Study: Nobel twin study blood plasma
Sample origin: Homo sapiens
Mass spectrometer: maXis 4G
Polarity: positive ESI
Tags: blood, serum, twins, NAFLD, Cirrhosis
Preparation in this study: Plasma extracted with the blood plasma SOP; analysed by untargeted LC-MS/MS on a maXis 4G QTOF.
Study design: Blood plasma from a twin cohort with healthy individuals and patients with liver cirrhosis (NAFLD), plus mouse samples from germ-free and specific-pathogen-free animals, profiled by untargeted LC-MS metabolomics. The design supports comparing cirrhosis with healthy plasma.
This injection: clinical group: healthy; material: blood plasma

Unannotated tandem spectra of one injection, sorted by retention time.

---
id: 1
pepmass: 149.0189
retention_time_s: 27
data:
  80.9479: 12
  82.9461: 8
  84.0450: 6
  84.9592: 6
  91.0401: 9
  102.0929: 6
  104.9755: 6
  104.9935: 14
  130.0449: 11
  133.0288: 8
  137.0104: 9
  149.0180: 100

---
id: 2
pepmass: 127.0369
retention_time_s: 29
data:
  81.0381: 12
  83.0099: 10
  83.0625: 10
  84.9607: 40
  86.0952: 12
  88.0221: 12
  109.0260: 12
  127.0355: 100

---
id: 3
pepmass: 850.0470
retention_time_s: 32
data:
  111.9745: 5
  149.0155: 7
  164.9188: 5
  203.0551: 21
  221.0610: 6
  227.9292: 7
  228.9045: 8
  231.0840: 5
  248.9297: 6
  319.9576: 6
  330.9031: 6
  333.0187: 7
  344.9330: 6
  388.0096: 5
  461.9165: 7
  516.0580: 6
  544.8794: 6
  554.0818: 6
  582.1180: 6
  612.5679: 7
  637.6595: 6
  665.9621: 6
  675.9813: 13
  684.3995: 8
  780.8907: 7
  808.0041: 100
  809.0019: 13
  850.0485: 26

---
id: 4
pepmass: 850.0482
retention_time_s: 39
data:
  115.0381: 7
  149.0152: 10
  169.0530: 10
  196.0342: 7
  203.0568: 9
  206.9493: 7
  212.9262: 8
  227.9258: 7
  228.9093: 13
  245.9338: 8
  249.0629: 7
  299.9267: 10
  306.9380: 7
  339.9385: 6
  340.9275: 7
  381.9524: 6
  383.9368: 11
  394.0139: 6
  400.0095: 6
  637.9097: 6
  655.9704: 16
  675.9784: 14
  678.0087: 6
  808.0001: 100
  809.0079: 28
  809.9956: 10
  815.1422: 6
  850.0469: 7

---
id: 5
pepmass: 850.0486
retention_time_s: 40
data:
  110.9771: 8
  209.0697: 7
  210.0455: 11
  219.0377: 8
  228.0774: 7
  241.0127: 10
  245.9319: 10
  247.9299: 12
  288.0053: 10
  299.9290: 7
  317.9358: 8
  326.9303: 7
  359.0232: 10
  384.0745: 9
  391.9367: 7
  395.0888: 9
  485.9190: 7
  496.1171: 7
  539.0779: 9
  543.9598: 16
  583.9498: 11
  612.1730: 8
  655.9739: 8
  743.1222: 7
  807.9200: 18
  807.9976: 100
  809.0088: 39
  809.5174: 9

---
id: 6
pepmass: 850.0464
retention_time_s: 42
data:
  169.0488: 11
  171.9995: 12
  182.9591: 9
  200.9945: 13
  203.0590: 20
  207.9151: 11
  225.0843: 9
  230.1303: 9
  231.0838: 9
  246.9179: 9
  249.0606: 17
  273.8493: 12
  299.9301: 9
  317.9336: 9
  319.9317: 11
  347.7776: 10
  372.0649: 9
  390.1389: 10
  411.9327: 9
  451.9680: 9
  606.8651: 9
  635.9897: 12
  675.9878: 12
  721.9807: 12
  808.0029: 100
  808.8998: 15
  808.9932: 36
  810.0258: 11

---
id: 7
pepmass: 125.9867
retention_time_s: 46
data:
  84.9596: 100
  99.0008: 8
  99.0442: 8
  102.9704: 14
  108.9133: 5
  124.0409: 7
  125.9869: 6

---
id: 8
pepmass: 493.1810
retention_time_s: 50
data:
  120.0816: 32
  127.8871: 11
  139.9926: 8
  147.1145: 8
  166.0858: 100
  167.0925: 24
  174.0489: 11
  216.0286: 13
  220.8803: 7
  223.0339: 11
  247.1296: 9
  255.0606: 8
  275.9936: 9
  279.0567: 8
  299.9419: 8
  305.9956: 9
  315.1027: 9
  328.0358: 9
  330.2033: 8
  338.9149: 14
  347.0018: 12
  367.0748: 7
  369.7963: 9
  384.0682: 8
  403.0286: 10
  436.4341: 10
  436.9045: 8
  463.5379: 14

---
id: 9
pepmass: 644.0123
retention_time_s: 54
data:
  147.1154: 8
  205.0992: 7
  250.9842: 5
  261.0536: 8
  278.9121: 7
  278.9964: 7
  285.9223: 8
  287.9843: 8
  297.9624: 6
  310.8832: 9
  347.9874: 8
  348.8735: 6
  348.9860: 6
  350.0930: 7
  372.0671: 8
  375.8930: 9
  384.0604: 6
  394.2250: 9
  491.9711: 6
  521.0035: 5
  536.0300: 6
  541.8559: 5
  556.9364: 5
  558.1001: 6
  570.7657: 8
  617.0513: 6
  626.9836: 5
  644.0126: 100

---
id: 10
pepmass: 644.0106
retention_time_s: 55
data:
  135.0058: 10
  180.8922: 5
  203.0523: 5
  223.9995: 4
  227.0740: 8
  240.9664: 5
  267.0339: 4
  276.0160: 5
  312.9435: 5
  318.1712: 7
  323.0643: 7
  328.8943: 5
  350.0753: 6
  372.0724: 6
  374.8578: 8
  380.0276: 6
  380.8733: 4
  384.0618: 4
  394.9131: 7
  396.8835: 5
  431.0535: 7
  449.3057: 4
  481.0325: 6
  496.4934: 5
  501.5111: 4
  525.9820: 4
  531.4872: 7
  644.0119: 100

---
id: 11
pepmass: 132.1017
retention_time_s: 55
data:
  84.9586: 11
  86.0953: 100
  103.0526: 15
  113.9571: 5
  132.1036: 53

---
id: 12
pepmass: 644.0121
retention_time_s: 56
data:
  80.9515: 16
  196.0344: 8
  208.0306: 12
  210.0432: 10
  241.9666: 9
  250.9124: 11
  266.2978: 5
  279.0330: 11
  303.0204: 13
  306.0346: 13
  330.9010: 12
  338.0296: 12
  350.0936: 16
  353.0789: 13
  370.7276: 11
  372.0765: 10
  394.8841: 5
  398.9938: 6
  402.9484: 11
  420.9313: 8
  423.0710: 7
  479.9775: 13
  504.8618: 8
  512.1036: 10
  537.0303: 6
  554.7307: 6
  625.8983: 7
  644.0123: 100

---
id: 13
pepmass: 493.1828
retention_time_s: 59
data:
  120.0845: 17
  121.0856: 9
  152.0717: 18
  153.0646: 5
  166.0859: 100
  167.0795: 3
  167.0974: 6
  174.0545: 5
  196.0347: 4
  221.9914: 5
  226.0325: 5
  226.9919: 5
  232.0290: 5
  244.9656: 4
  261.9723: 4
  268.9951: 6
  269.9753: 4
  275.9868: 4
  278.0300: 6
  292.0497: 7
  293.1721: 7
  328.0981: 5
  335.1985: 5
  377.8949: 7
  460.7964: 4
  467.0771: 5
  468.3276: 4
  474.5528: 4

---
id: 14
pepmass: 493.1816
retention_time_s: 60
data:
  120.0411: 9
  120.0804: 100
  121.0856: 8
  146.0630: 7
  150.0601: 7
  152.0748: 25
  166.0575: 9
  166.0855: 73
  167.0888: 7
  168.0677: 7
  188.0721: 8
  208.0274: 8
  240.9376: 8
  249.0594: 11
  252.0275: 9
  255.0439: 7
  284.9155: 8
  306.0009: 7
  340.2424: 6
  347.0787: 7
  352.8534: 12
  352.9217: 7
  370.0652: 6
  383.9330: 7
  408.0197: 6
  446.2415: 9
  449.1165: 6
  452.0097: 10

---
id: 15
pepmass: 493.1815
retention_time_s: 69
data:
  120.0809: 57
  121.0852: 6
  131.0514: 3
  152.0700: 19
  166.0862: 100
  167.0875: 12
  208.0245: 4
  224.0053: 3
  276.0205: 3
  292.0517: 3
  309.8406: 3

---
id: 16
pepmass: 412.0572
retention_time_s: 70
data:
  158.9257: 13
  174.0510: 15
  179.1080: 12
  189.0692: 11
  190.0174: 15
  208.0294: 100
  211.0334: 14
  226.0408: 51
  228.0486: 13
  228.0700: 11
  243.9647: 13
  244.0585: 12
  250.0269: 21
  254.0318: 18
  260.0345: 17
  268.0573: 22
  283.1218: 11
  296.0439: 26
  306.0403: 21
  324.0343: 48
  339.1402: 12
  339.2200: 14
  349.2300: 11
  365.2314: 15
  366.0547: 12
  384.0579: 58
  388.0597: 12
  402.0631: 22

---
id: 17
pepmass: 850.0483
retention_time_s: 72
data:
  83.0239: 9
  134.0247: 9
  189.0786: 8
  203.0450: 11
  208.0239: 7
  225.9265: 10
  226.0376: 10
  228.7361: 7
  244.8772: 7
  275.9878: 10
  297.9215: 7
  316.8638: 8
  338.9517: 9
  339.9510: 8
  342.9174: 7
  350.0888: 13
  369.9281: 13
  486.0828: 7
  490.0889: 8
  563.9826: 8
  596.3361: 9
  623.1495: 7
  645.9854: 8
  675.9774: 21
  745.9471: 7
  757.9057: 9
  808.0048: 100
  808.9970: 29

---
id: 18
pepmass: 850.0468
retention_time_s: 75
data:
  202.9817: 11
  223.9976: 8
  225.9281: 7
  227.9251: 9
  229.8431: 7
  245.9361: 8
  247.0043: 10
  248.9196: 15
  254.9760: 8
  268.0461: 8
  274.8874: 8
  274.9210: 9
  317.9325: 11
  331.0471: 8
  345.0202: 9
  444.9342: 11
  470.0130: 7
  477.1521: 10
  501.0038: 8
  520.9957: 9
  563.9646: 8
  608.5807: 8
  647.0221: 8
  690.0335: 8
  807.8500: 9
  808.0056: 100
  809.0004: 32
  850.0448: 28

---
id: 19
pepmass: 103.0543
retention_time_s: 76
data:
  84.9610: 18
  103.0544: 100

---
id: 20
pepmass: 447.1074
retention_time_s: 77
data:
  120.0814: 9
  140.0170: 51
  142.0147: 8
  152.0702: 13
  166.0501: 8
  168.9842: 8
  182.0272: 51
  184.0239: 9
  208.0459: 33
  209.9878: 15
  217.0303: 8
  239.9914: 8
  270.9413: 8
  271.0745: 100
  273.0751: 12
  287.9867: 18
  303.9672: 8
  304.0293: 10
  304.7829: 8
  306.0011: 8
  313.0823: 11
  313.1665: 8
  314.0832: 10
  317.2346: 9
  330.0056: 11
  330.0729: 12
  389.0496: 8
  447.1110: 25

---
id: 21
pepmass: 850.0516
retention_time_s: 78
data:
  132.0794: 16
  141.0120: 10
  165.9319: 7
  174.0507: 27
  175.9883: 9
  196.0318: 13
  221.0099: 8
  228.9391: 10
  232.9194: 18
  245.9370: 15
  246.9148: 9
  275.9869: 11
  286.0423: 8
  299.9276: 12
  329.1864: 9
  331.9716: 11
  416.9909: 10
  435.2450: 9
  452.9577: 8
  470.4120: 9
  480.0007: 7
  523.8784: 8
  630.9551: 8
  675.9812: 13
  694.9940: 8
  807.9998: 100
  808.9830: 19
  850.0404: 16

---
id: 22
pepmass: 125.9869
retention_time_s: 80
data:
  80.0493: 11
  84.9597: 100
  88.9308: 18
  89.9403: 22
  97.0039: 9
  98.0250: 9
  102.9690: 19
  108.9930: 8

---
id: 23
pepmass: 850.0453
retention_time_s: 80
data:
  152.0683: 6
  174.0437: 8
  175.9897: 7
  184.9659: 6
  227.9265: 10
  228.8447: 6
  239.1466: 6
  245.9411: 14
  294.0094: 8
  328.1028: 7
  328.9676: 6
  350.0924: 6
  351.0896: 10
  363.4444: 6
  405.0158: 6
  471.9368: 6
  524.9433: 6
  543.9543: 7
  610.9741: 7
  611.9388: 6
  675.9910: 15
  724.9609: 6
  739.0685: 6
  782.9894: 7
  807.1689: 8
  807.9507: 13
  808.0081: 100
  808.9951: 13

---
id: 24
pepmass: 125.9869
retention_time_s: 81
data:
  78.9966: 9
  84.9593: 100
  102.9704: 9

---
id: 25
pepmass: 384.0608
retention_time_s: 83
data:
  79.9908: 10
  85.0295: 11
  110.0579: 10
  134.0653: 15
  135.0612: 10
  152.0698: 100
  162.0177: 16
  194.0097: 14
  208.0307: 16
  215.0427: 11
  224.0012: 54
  225.0072: 12
  226.0369: 10
  242.0138: 27
  247.9850: 12
  254.0691: 11
  255.9962: 11
  260.0161: 12
  262.0289: 14
  278.0305: 12
  279.1140: 15
  280.0514: 15
  281.9474: 13
  293.9985: 10
  303.9536: 10
  306.0299: 14
  320.0524: 10
  384.0563: 39

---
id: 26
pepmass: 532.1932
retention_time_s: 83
data:
  117.0764: 3
  118.0632: 11
  144.0825: 5
  146.0593: 21
  147.0651: 6
  152.0735: 4
  159.0899: 6
  170.0601: 9
  188.0713: 100
  189.0721: 18
  199.0228: 4
  205.0988: 66
  206.1005: 9
  226.0389: 4
  236.0525: 4
  366.0457: 11
  400.0296: 5
  502.3600: 3

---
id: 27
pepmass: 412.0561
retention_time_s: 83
data:
  126.9685: 15
  132.0476: 7
  144.9821: 11
  162.9893: 6
  172.0062: 6
  190.0179: 42
  208.0271: 100
  226.0379: 70
  244.0467: 12
  250.0334: 8
  262.0389: 11
  267.9443: 7
  268.0471: 9
  278.0400: 13
  296.0432: 36
  297.0432: 8
  298.0537: 6
  304.0505: 16
  306.0266: 21
  308.0428: 8
  324.0414: 31
  348.0402: 7
  362.1904: 7
  366.0481: 7
  384.0586: 40
  385.0529: 9
  402.0743: 51
  403.0730: 16

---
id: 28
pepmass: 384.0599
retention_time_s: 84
data:
  110.0611: 32
  125.9624: 10
  126.9687: 8
  128.9701: 9
  132.9736: 9
  150.9434: 10
  152.0703: 100
  168.9668: 10
  169.9523: 9
  190.0176: 20
  197.1202: 10
  205.0811: 8
  208.0300: 38
  209.0291: 10
  223.9993: 33
  225.0021: 16
  226.0371: 12
  256.9357: 8
  260.0047: 8
  278.0350: 11
  295.1958: 9
  296.0517: 8
  306.0296: 12
  307.0352: 9
  322.0020: 12
  328.1186: 8
  330.0372: 8
  348.0320: 8

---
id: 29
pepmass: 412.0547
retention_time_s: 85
data:
  98.9758: 8
  134.0579: 9
  152.0694: 14
  205.9342: 8
  208.0290: 100
  209.0490: 8
  226.0399: 59
  244.0497: 26
  250.0378: 15
  252.0456: 9
  262.0378: 12
  268.0471: 16
  278.0357: 15
  280.0431: 13
  286.0408: 12
  296.0432: 13
  304.0550: 19
  306.0430: 21
  308.0379: 9
  322.0635: 10
  324.0349: 47
  326.0474: 13
  339.2343: 8
  366.0391: 16
  384.0269: 9
  384.0618: 98
  385.0600: 25
  402.0701: 40

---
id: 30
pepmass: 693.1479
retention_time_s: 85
data:
  144.1659: 16
  152.0681: 35
  188.0705: 18
  190.0188: 32
  208.0284: 100
  209.0341: 29
  226.0415: 56
  227.0102: 19
  236.0295: 18
  251.0424: 16
  262.0463: 16
  278.0355: 43
  279.0331: 26
  296.0391: 30
  306.0280: 23
  310.0490: 18
  324.0374: 30
  350.0562: 18
  351.0696: 19
  366.0624: 40
  384.0649: 25
  432.0862: 17
  442.4978: 19
  517.1138: 35
  570.9547: 18
  672.8845: 21
  674.9208: 16
  693.1489: 98

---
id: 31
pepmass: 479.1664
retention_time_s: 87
data:
  109.0540: 4
  110.0589: 10
  113.9649: 4
  152.0710: 100
  153.0757: 11
  208.0308: 5
  211.9378: 3
  249.0172: 3
  292.0163: 3
  302.9388: 3
  319.1896: 3
  327.0118: 4
  328.1085: 3
  351.0910: 4
  361.9350: 4
  365.0012: 5
  368.0108: 3
  410.4766: 4
  429.0346: 4

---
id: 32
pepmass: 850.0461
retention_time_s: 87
data:
  97.0642: 7
  174.0552: 6
  196.0346: 9
  227.9338: 11
  238.9531: 6
  240.9891: 5
  262.9644: 6
  263.9604: 8
  275.9849: 10
  287.9826: 7
  299.0569: 6
  301.8280: 6
  305.9891: 6
  319.9302: 6
  325.9821: 7
  349.9621: 7
  350.0948: 9
  363.0611: 10
  367.9471: 8
  390.9401: 6
  428.0050: 9
  626.0523: 7
  685.0175: 6
  713.0234: 5
  727.0278: 10
  807.9971: 100
  809.0048: 7
  809.0424: 10

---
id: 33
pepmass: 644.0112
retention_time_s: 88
data:
  176.0714: 8
  181.9232: 7
  182.2184: 8
  245.9688: 13
  278.0387: 12
  283.0263: 8
  287.9772: 19
  326.9500: 9
  327.9994: 8
  341.9116: 8
  350.0749: 23
  360.0680: 8
  361.1065: 10
  373.9413: 9
  374.9697: 9
  384.0531: 9
  388.0592: 10
  414.8017: 8
  416.9572: 10
  437.9892: 10
  441.9946: 8
  443.0651: 11
  443.3503: 7
  456.0405: 10
  456.5283: 8
  492.0079: 10
  596.9520: 7
  644.0190: 100

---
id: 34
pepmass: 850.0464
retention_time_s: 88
data:
  172.0101: 8
  175.9872: 8
  196.0353: 10
  201.9669: 8
  212.9141: 13
  241.9568: 8
  245.9394: 19
  247.1022: 8
  257.9847: 8
  289.9403: 8
  307.9818: 8
  323.9613: 8
  338.0014: 14
  350.0852: 21
  373.9454: 8
  375.0294: 13
  417.4739: 8
  451.9552: 11
  543.9503: 12
  610.4608: 8
  622.0490: 12
  625.4581: 11
  675.9750: 29
  691.5422: 9
  807.7633: 13
  808.0045: 100
  808.9986: 12
  850.0576: 9

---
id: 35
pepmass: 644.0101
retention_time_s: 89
data:
  110.0746: 11
  117.9845: 10
  188.0669: 13
  189.0718: 10
  196.0342: 26
  210.9410: 8
  227.0420: 12
  266.9805: 11
  276.9941: 13
  299.8950: 15
  300.9073: 10
  323.9222: 9
  337.1998: 10
  350.0903: 8
  363.0426: 12
  365.9850: 11
  366.0772: 14
  385.8557: 8
  415.9410: 14
  426.0403: 9
  473.2242: 10
  481.1204: 9
  492.7823: 8
  500.9619: 10
  530.0010: 10
  534.0040: 9
  547.9882: 16
  644.0080: 100

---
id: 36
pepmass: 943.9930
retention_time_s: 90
data:
  141.1523: 14
  174.0542: 7
  181.0629: 8
  196.0306: 13
  275.9911: 12
  301.0582: 8
  356.0162: 7
  431.9982: 10
  437.4177: 7
  437.9155: 8
  443.0104: 8
  457.4703: 8
  465.0317: 7
  471.7925: 8
  492.9498: 6
  499.9218: 7
  501.9154: 8
  512.0079: 6
  571.0000: 7
  675.9366: 6
  692.5609: 6
  698.2911: 8
  745.0757: 7
  764.7981: 8
  766.8445: 6
  777.0333: 8
  805.9138: 11
  943.9890: 100

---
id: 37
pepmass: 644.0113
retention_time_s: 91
data:
  146.0600: 9
  152.0721: 22
  190.0186: 9
  192.9809: 15
  208.0335: 13
  228.0668: 11
  249.0404: 14
  269.9796: 23
  274.0971: 10
  275.9865: 21
  283.9326: 12
  293.1707: 13
  295.9499: 14
  355.0576: 9
  377.9523: 9
  379.8766: 9
  381.0742: 10
  384.9111: 8
  405.9366: 23
  411.9551: 13
  414.1097: 8
  421.1839: 10
  463.9659: 11
  468.9386: 13
  528.9921: 8
  537.9346: 14
  550.0423: 13
  644.0154: 100

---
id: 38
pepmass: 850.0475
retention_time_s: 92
data:
  153.0001: 11
  229.9248: 13
  248.9195: 15
  255.9386: 12
  268.1205: 12
  269.9352: 13
  275.9928: 31
  286.9632: 12
  301.9212: 12
  350.0979: 15
  426.4203: 11
  438.0606: 11
  451.0452: 12
  523.9482: 18
  546.0499: 12
  580.9963: 13
  648.9291: 12
  655.9744: 17
  675.9543: 14
  675.9908: 42
  730.9941: 12
  741.4710: 12
  755.0880: 12
  765.9823: 18
  769.9615: 12
  808.0053: 100
  809.0156: 28
  850.0475: 45

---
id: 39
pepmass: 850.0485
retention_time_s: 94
data:
  169.0304: 14
  175.0289: 12
  196.0371: 11
  210.9182: 24
  225.8880: 12
  248.9180: 16
  254.9685: 11
  275.9955: 41
  319.9388: 15
  368.7968: 12
  379.0461: 11
  386.6829: 11
  391.9427: 14
  480.0153: 16
  523.4330: 12
  543.9565: 20
  583.9849: 21
  621.4272: 15
  632.9030: 12
  643.1219: 12
  664.0258: 12
  671.9276: 13
  673.4296: 18
  785.9086: 12
  807.9953: 100
  809.0015: 40
  810.0668: 13
  850.0471: 19

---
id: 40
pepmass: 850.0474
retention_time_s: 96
data:
  163.9713: 10
  225.8320: 11
  228.9137: 10
  245.9371: 14
  259.9447: 9
  265.9278: 9
  275.9930: 23
  321.9328: 9
  324.9097: 12
  324.9416: 10
  385.9240: 10
  395.9237: 10
  418.0560: 9
  451.9402: 10
  452.9684: 11
  461.8203: 12
  474.0355: 10
  563.9764: 12
  590.9697: 10
  594.8921: 9
  595.4596: 10
  693.9808: 12
  807.0920: 17
  807.3630: 10
  808.0026: 100
  809.0043: 23
  810.0070: 10
  850.0538: 20

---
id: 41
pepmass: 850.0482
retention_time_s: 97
data:
  196.0351: 6
  212.9228: 7
  216.9532: 6
  228.9107: 5
  230.0709: 8
  245.9789: 7
  256.9650: 11
  316.9326: 7
  320.9216: 15
  339.9412: 7
  392.9793: 7
  412.9046: 9
  458.5170: 7
  491.9590: 6
  530.9405: 9
  550.9550: 6
  551.0513: 6
  559.0355: 6
  598.9766: 8
  621.5005: 6
  653.3230: 8
  655.9669: 6
  675.9865: 12
  709.9055: 6
  808.0016: 100
  809.0005: 20
  826.5782: 6
  850.0513: 28

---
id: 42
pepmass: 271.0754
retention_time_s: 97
data:
  118.9412: 4
  122.0583: 7
  122.0885: 5
  140.0165: 100
  141.0191: 4
  141.9898: 4
  146.9774: 5
  159.0294: 4
  166.0307: 12
  174.9912: 4
  182.0269: 48
  184.0237: 10
  185.0249: 4
  191.9808: 4
  194.0368: 5
  208.0448: 43
  209.0729: 6
  210.0366: 5
  217.0128: 4
  223.0453: 7
  224.7784: 4
  225.0674: 24
  226.0696: 13
  229.0172: 4
  251.9882: 4
  254.0475: 11
  255.0577: 4
  271.0741: 35

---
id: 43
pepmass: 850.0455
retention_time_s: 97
data:
  163.0326: 6
  165.9423: 7
  175.9866: 6
  187.9072: 7
  210.0582: 8
  235.9877: 8
  236.0457: 9
  247.9359: 10
  250.8593: 6
  254.9202: 6
  319.9266: 8
  460.9864: 6
  502.9400: 7
  509.0861: 6
  537.3864: 6
  572.5986: 6
  609.7609: 6
  632.5567: 8
  674.4266: 7
  675.9761: 9
  693.9802: 7
  695.9891: 6
  712.9316: 6
  722.1176: 6
  807.9998: 100
  808.9997: 19
  809.8366: 6
  850.0400: 19

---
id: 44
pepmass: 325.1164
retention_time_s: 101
data:
  84.9565: 4
  97.0288: 11
  100.0348: 4
  120.0815: 17
  127.0425: 4
  132.0802: 6
  134.0697: 4
  143.0573: 8
  144.0829: 5
  150.0912: 3
  152.0638: 3
  166.0871: 9
  174.0180: 8
  174.0528: 100
  175.0591: 4
  192.0633: 12
  218.9948: 4
  228.0934: 4
  242.9105: 3
  246.1113: 3
  264.1242: 10
  273.0161: 4
  292.1198: 12
  303.2351: 3
  310.1303: 61

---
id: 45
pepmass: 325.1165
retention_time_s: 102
data:
  120.0830: 13
  124.0354: 3
  127.0377: 5
  129.9563: 3
  130.0643: 3
  132.0801: 8
  141.0937: 4
  155.0833: 3
  156.0810: 3
  158.9733: 3
  171.0822: 4
  174.0524: 100
  175.0557: 12
  176.0567: 4
  176.9379: 4
  182.1619: 4
  192.0661: 5
  193.0722: 3
  220.0953: 3
  242.0234: 4
  264.1264: 15
  283.1010: 5
  303.1801: 4
  305.8249: 5
  308.1625: 3
  309.1668: 5
  310.1296: 28
  323.1912: 5

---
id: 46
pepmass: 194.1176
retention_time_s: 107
data:
  121.0290: 9
  135.0988: 7
  138.0690: 14
  139.0765: 7
  146.9733: 10
  147.0670: 7
  148.9725: 7
  151.0731: 9
  152.0525: 9
  153.0870: 4
  155.0147: 9
  165.0060: 9
  167.1410: 12
  170.9711: 6
  172.9406: 9
  176.9542: 9
  177.0077: 7
  191.0197: 7
  194.1197: 100

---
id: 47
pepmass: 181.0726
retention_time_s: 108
data:
  85.0391: 4
  87.9243: 3
  95.9763: 4
  97.9706: 8
  108.0218: 4
  108.0434: 16
  109.0313: 4
  110.0732: 4
  113.0384: 3
  113.9613: 7
  119.0526: 4
  124.0492: 15
  128.0306: 8
  129.9733: 4
  131.9749: 10
  134.0442: 2
  138.0705: 8
  139.0331: 3
  139.9642: 4
  141.9616: 15
  152.0110: 3
  152.0726: 3
  154.0813: 4
  157.9746: 6
  159.9696: 16
  170.7919: 2
  177.9761: 4
  181.0739: 100

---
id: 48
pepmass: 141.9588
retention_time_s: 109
data:
  85.0201: 13
  97.9676: 12
  106.9429: 6
  113.9709: 22
  114.0902: 100
  115.0543: 10
  116.0598: 14
  122.9720: 12
  125.0945: 12
  126.0786: 9
  131.9725: 30
  133.9512: 11

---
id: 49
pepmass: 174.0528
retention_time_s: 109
data:
  100.0621: 10
  100.9914: 8
  116.0699: 12
  116.9646: 7
  126.9575: 5
  131.9276: 9
  132.9698: 11
  138.0993: 11
  140.0684: 9
  147.0572: 8
  149.9383: 18
  149.9605: 10
  150.0142: 10
  154.9639: 8
  155.1262: 12
  158.9813: 15
  174.0553: 100

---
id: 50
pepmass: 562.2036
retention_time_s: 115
data:
  144.0836: 7
  144.8871: 8
  146.0620: 37
  159.0941: 9
  171.0645: 8
  178.0162: 9
  181.9896: 10
  182.0233: 7
  183.0815: 8
  188.0732: 100
  189.0703: 26
  190.0880: 9
  200.9967: 9
  205.1002: 99
  206.0972: 34
  256.9660: 7
  257.0344: 10
  269.1093: 7
  271.0051: 8
  292.0240: 7
  359.0372: 9
  359.1126: 8
  373.9702: 8
  380.0853: 8
  424.9047: 10
  455.0320: 11
  481.9941: 8
  559.1752: 10

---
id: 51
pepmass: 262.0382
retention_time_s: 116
data:
  84.0437: 19
  86.0944: 24
  108.0463: 53
  109.0491: 16
  112.0860: 9
  116.9599: 7
  120.9740: 6
  130.0549: 10
  132.0806: 6
  132.1013: 46
  138.0545: 11
  140.0717: 18
  144.0774: 11
  171.0298: 6
  174.9882: 9
  175.9651: 12
  178.9992: 7
  182.0801: 100
  183.0839: 22
  183.1768: 8
  188.0679: 11
  193.0623: 15
  195.9791: 7
  196.9259: 12
  198.1121: 21
  220.0599: 9
  244.1244: 10
  262.0396: 50
